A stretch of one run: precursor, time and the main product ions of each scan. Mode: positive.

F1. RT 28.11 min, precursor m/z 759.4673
strong (>30%): 630.2806 524.2673 468.2042 183.9509
medium (5-30%): 742.4940 741.5532 740.8963 699.4978 696.6852 686.3441 677.3554 675.3153 674.4548 629.5931 605.7109 597.5943 573.4800 564.3107 505.2681 503.1300 280.9757 219.1454 217.0994
weak (<5%): 747.8406 729.6810 717.5349 701.3661 700.6675 660.3879 635.6663 628.3802 574.2195 508.4515 504.1804 446.2640 395.3072

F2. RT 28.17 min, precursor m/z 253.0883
strong (>30%): 235.1679 211.0916 194.9756 193.0620 58.9861
medium (5-30%): 236.2383 217.2290 196.0949 181.1667 168.9987 151.0662 138.1331 137.1158 123.1071
weak (<5%): 197.1313 179.1860 178.1915 153.0552 141.1151 139.1105 134.9826 125.1375 110.9498 109.0762 83.0871

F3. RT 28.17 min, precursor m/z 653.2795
strong (>30%): 598.2222 542.1603
medium (5-30%): 597.2189 541.1567 410.0664 409.0632 330.1004 329.0970
weak (<5%): 486.0981

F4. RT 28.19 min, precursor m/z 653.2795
strong (>30%): 598.3215
medium (5-30%): 597.3649 542.2809
weak (<5%): 541.2713

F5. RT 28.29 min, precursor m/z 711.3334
strong (>30%): 653.5203
medium (5-30%): 702.6622 693.6147 692.7700 655.4072 652.7194 651.7444 626.6927 625.8113 369.2376
weak (<5%): 697.9987 694.6420 674.8811 673.5214 667.1401 651.0049 639.6486 635.4405 613.6417 612.6324 591.7172 586.6791 581.2573 548.5042 537.9276 469.4078 447.2762 367.3242 357.2514 269.2762

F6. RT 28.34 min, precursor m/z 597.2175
strong (>30%): 597.2190 541.1561
medium (5-30%): 485.0941 409.0628 353.0007 329.0968 99.0259
weak (<5%): 273.0341

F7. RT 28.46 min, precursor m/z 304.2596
strong (>30%): 287.1217 286.2511
medium (5-30%): 291.0370 277.1620 269.0673 268.1534 265.9943 261.2252 257.9769 250.9630 246.9786 245.2565 244.0865 235.9176 234.2792 233.2228 232.2821 227.0958 219.1434 208.2066 192.0460 190.8370 188.0045 184.9413 182.9886 181.9310 178.1049 176.8443 169.0874 164.8538 149.0732 139.0603 138.1450 124.0791 107.0720
weak (<5%): 170.9252

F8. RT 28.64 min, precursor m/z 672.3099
strong (>30%): 655.2339
medium (5-30%): 614.7347
weak (<5%): 653.7126 612.5251 587.2560 355.2462

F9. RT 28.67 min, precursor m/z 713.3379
strong (>30%): 655.4327 653.4196
medium (5-30%): 696.3063 695.4029 654.4514 628.0211
weak (<5%): 697.0649 694.1088 685.4056 683.0426 671.8397 670.8547 668.4865 664.4816 629.8718 628.9421 623.4258 615.6432 595.5031 401.2827 369.2659

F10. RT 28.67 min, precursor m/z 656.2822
strong (>30%): 656.2839 600.2216
medium (5-30%): 599.2200 544.1572 543.1566

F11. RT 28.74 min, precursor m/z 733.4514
strong (>30%): 716.5476 715.3231 698.4590 675.4628 184.0267
medium (5-30%): 702.1578 696.4166 691.4952 689.5535 677.4735 673.4172 670.4852 651.4306 649.2589 648.2311 643.0538 635.3998 633.1122 631.2544 629.7881 621.2994 619.5968 609.6683 578.6890 543.8295 489.2181 478.5667 465.4154 461.2562 449.3195 423.2325 418.3495 406.4998 207.0124 184.9981
weak (<5%): 627.3497

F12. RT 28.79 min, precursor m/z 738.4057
strong (>30%): 548.2990
medium (5-30%): 720.5044 549.3123 213.0355
weak (<5%): 532.3992 530.3951

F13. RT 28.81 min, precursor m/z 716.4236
strong (>30%): 548.3420 410.1814 207.0479
medium (5-30%): 699.6141 698.6262 660.4820 659.5076 658.5189 656.5005 631.0912 604.3192 547.7341 546.4314 508.4022 285.1078 191.0871
weak (<5%): 681.6730 680.7192 657.5452 642.4474 632.0967 545.4360 511.1757 510.2653 473.4421 184.0560 165.0522

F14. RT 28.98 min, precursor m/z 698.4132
strong (>30%): 642.3998 508.3650
medium (5-30%): 586.2545 452.2300 191.1361
weak (<5%): 681.6223 680.4848 600.6224

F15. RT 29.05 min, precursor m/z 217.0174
strong (>30%): 199.0670 175.9604 173.0442 157.0868 155.0792
medium (5-30%): 198.1553 175.1749 161.0408 158.0381 147.0629 115.0023 114.0645
weak (<5%): 200.1058 174.0462 130.1421 129.0642 111.0772

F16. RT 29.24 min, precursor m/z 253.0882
strong (>30%): 235.1546 210.9929 196.1170 195.0079 193.0667 59.0299
medium (5-30%): 236.2282 225.1785 217.2324 207.2230 194.1788 179.1478 178.1206 168.9783 165.1088 151.0749 138.0934 128.9580 123.1230 109.0528
weak (<5%): 234.2035 218.1850 210.2178 197.2392 192.1546 191.1617 189.1506 126.8690 97.0753 95.0775 81.0395

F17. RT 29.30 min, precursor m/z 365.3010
strong (>30%): 365.2959 347.2915
medium (5-30%): 348.3088 329.2988 307.2943 305.2612
weak (<5%): 337.4184 333.2873 323.3208 321.2750 319.3892 315.2481 309.3293 297.2918 293.1938 282.8684 280.7813 277.3153 263.2404 261.2412 253.1779 249.2117 233.2158 221.1607 211.1316 209.2191 203.1281 179.2181 163.1003 151.1794 149.1638 139.0679 123.0376 111.0681 109.0468 95.0585

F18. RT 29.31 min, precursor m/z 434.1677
strong (>30%): 237.0791
medium (5-30%): 163.0604
weak (<5%): 128.9534

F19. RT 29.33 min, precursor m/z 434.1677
strong (>30%): 385.1184 237.0466
medium (5-30%): 417.1811 416.5007 415.3729

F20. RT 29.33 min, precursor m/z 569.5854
strong (>30%): 286.3011 285.2978 284.2944
medium (5-30%): 128.9532
weak (<5%): 485.1600 326.2248 206.1414 164.9206

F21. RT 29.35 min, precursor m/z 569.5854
strong (>30%): 286.2890 285.2771 284.2844
weak (<5%): 551.4262

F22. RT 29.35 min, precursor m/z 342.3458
strong (>30%): 324.3256 282.3151
medium (5-30%): 326.9859 325.9865 300.3238
weak (<5%): 328.9612 300.7076 298.3156 279.8325 178.0450 130.9260 124.0463 103.9933

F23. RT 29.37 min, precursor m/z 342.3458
strong (>30%): 324.3494
medium (5-30%): 327.1485 326.0613 325.2567 300.3713 282.3063
weak (<5%): 284.1600 283.2465

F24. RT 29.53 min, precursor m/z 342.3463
strong (>30%): 327.2906 326.3762 284.3455 201.0490
medium (5-30%): 329.1841 302.1143 287.1904 286.1205 274.2549 272.1706 270.3363 262.7318 259.1059 255.2419 250.7463 248.2961 238.1951 232.2617 208.1810 140.1078 125.0540
weak (<5%): 303.0545 300.2288 241.2696 229.2145 223.0522 151.0732 136.9327 109.0100 106.0273

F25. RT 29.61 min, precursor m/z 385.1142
strong (>30%): 163.0603
medium (5-30%): 299.0610 297.0457 281.0506 181.0708 149.0447
weak (<5%): 237.0788 147.0658

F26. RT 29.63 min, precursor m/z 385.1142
strong (>30%): 162.9953
medium (5-30%): 367.2833 281.0861 181.0498
weak (<5%): 366.3653 325.2821

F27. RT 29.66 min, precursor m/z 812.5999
strong (>30%): 227.2002 207.9979 199.1689
medium (5-30%): 627.5300 605.5490 184.0731 120.9659

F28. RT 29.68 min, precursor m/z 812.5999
strong (>30%): 627.6611 227.1353 207.9314 199.1376
medium (5-30%): 795.6876 794.6002 726.6387 725.5734 715.6292 714.6563 605.6476 331.2331
weak (<5%): 754.7961 753.4994 752.4326 613.7207 606.7221 341.3069 271.3194

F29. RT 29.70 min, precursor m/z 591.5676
strong (>30%): 591.5692 574.5397 573.5730
medium (5-30%): 575.4275 556.5519 555.5355 548.5248 547.6387 538.9365 534.4677 533.4845 532.5948 531.6212 529.5663 515.3435 509.2832 507.3252 506.1219 504.4787 503.3491 497.4579 491.4973 473.8020 472.9703 434.3648 429.3318 425.1873 376.4084 308.3346 306.3423 281.2690 275.2083 265.0566 221.1273 184.0793
weak (<5%): 309.9531

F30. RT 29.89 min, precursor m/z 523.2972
strong (>30%): 401.2341 325.1705
medium (5-30%): 505.4845 309.1470 221.0731 193.0318 116.9545
weak (<5%): 463.2158 297.1736 115.0104

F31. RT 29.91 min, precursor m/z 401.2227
strong (>30%): 383.3616 345.1973
medium (5-30%): 384.4387 365.3077 346.2231 311.3561
weak (<5%): 392.7004 371.4521 355.4202 340.9469 289.1705 193.1137

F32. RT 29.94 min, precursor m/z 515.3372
strong (>30%): 497.4254 459.3265
medium (5-30%): 498.3606 496.8091 468.4696 457.5193 455.5126 441.3853 430.9638 430.0941 427.4482 423.4453 383.3125 367.3636 350.3171
weak (<5%): 507.5923 480.5604 473.4848 471.3946 460.7956 454.7373 453.2643 444.2097 433.1118 428.9764 426.4494 409.1073 402.4612 398.3373 395.3920 370.4322 369.2400 361.3542 321.2681 302.2297 193.1757

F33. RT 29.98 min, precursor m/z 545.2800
strong (>30%): 527.4165
medium (5-30%): 536.4961 528.5635 519.3423 517.6177 510.5438 509.2719 503.3476 501.3610 487.4888 485.3647 483.5516 482.1559 463.2370 460.1925 459.0624 457.4755 432.5274 429.7388
weak (<5%): 525.3683 488.1881 471.2770 469.4306 461.1154 452.5364 433.4631 415.3091 414.4258 407.3380 405.2991 403.3022 351.4316 319.3288 305.3632 269.1275 177.1145

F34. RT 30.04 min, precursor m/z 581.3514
strong (>30%): 525.1785
medium (5-30%): 520.2844 519.2759 483.7581 469.1134 393.0854 380.8837 337.0226 248.9641 185.7979 167.9774 128.9527 106.1194 105.8591
weak (<5%): 469.7593 427.2754 414.2054 308.8590 220.7765 217.9965 168.0542

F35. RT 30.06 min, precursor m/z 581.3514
strong (>30%): 525.1708
medium (5-30%): 564.4470 563.4686 562.7698 537.2122 526.1494 521.4105 520.3610 519.4001 491.5327
weak (<5%): 523.6995 505.3354 497.0134 495.9641 469.2115

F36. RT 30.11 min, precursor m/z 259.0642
strong (>30%): 259.0648
medium (5-30%): 217.0174 156.9605 114.9131
weak (<5%): 222.8497 191.9032 184.8660 149.1295 136.9194 99.1057

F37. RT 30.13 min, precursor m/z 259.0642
strong (>30%): 241.1993 217.0923 215.0692 203.1934 189.1606 123.0766
medium (5-30%): 242.2042 240.1968 231.0746 223.1428 211.0717 201.8188 201.1749 199.1425 185.1198 177.0389 174.0007 173.0980 171.1058 163.1284 161.0746 156.9624 153.1986 149.1673 147.0655 145.0777 143.1212 135.1344 111.1352 94.9822
weak (<5%): 213.1206 198.1107 195.1860 175.1133 133.1378 67.9856

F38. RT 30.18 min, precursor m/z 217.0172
strong (>30%): 199.1055 175.9950 173.0637 157.0612 155.0179
medium (5-30%): 189.2067 175.0549 157.9914
weak (<5%): 198.1194 159.0145 156.1513 129.0753 117.0919 114.9184 111.1312

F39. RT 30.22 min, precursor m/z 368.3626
strong (>30%): 350.3393 340.4019
medium (5-30%): 351.3559 341.3121 327.3629 324.3596 308.3682 287.0519
weak (<5%): 336.3693 319.3821 310.2802 309.2549 307.3143 295.2731 284.1927 256.1815 95.0588

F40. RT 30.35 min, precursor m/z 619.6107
strong (>30%): 184.0730
medium (5-30%): 592.8363 560.7587 310.3093 309.8972 293.2829 164.9172 156.9834 128.9535 109.0989 108.8881

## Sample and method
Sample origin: Homo sapiens
Mass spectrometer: LTQ Orbitrap Velos
Treatment: MERS-CoV delta4b mutant infection
Method: lipidomics, positive mode
Material: Calu-3 2B4 cells
Time: 3 hours
Study: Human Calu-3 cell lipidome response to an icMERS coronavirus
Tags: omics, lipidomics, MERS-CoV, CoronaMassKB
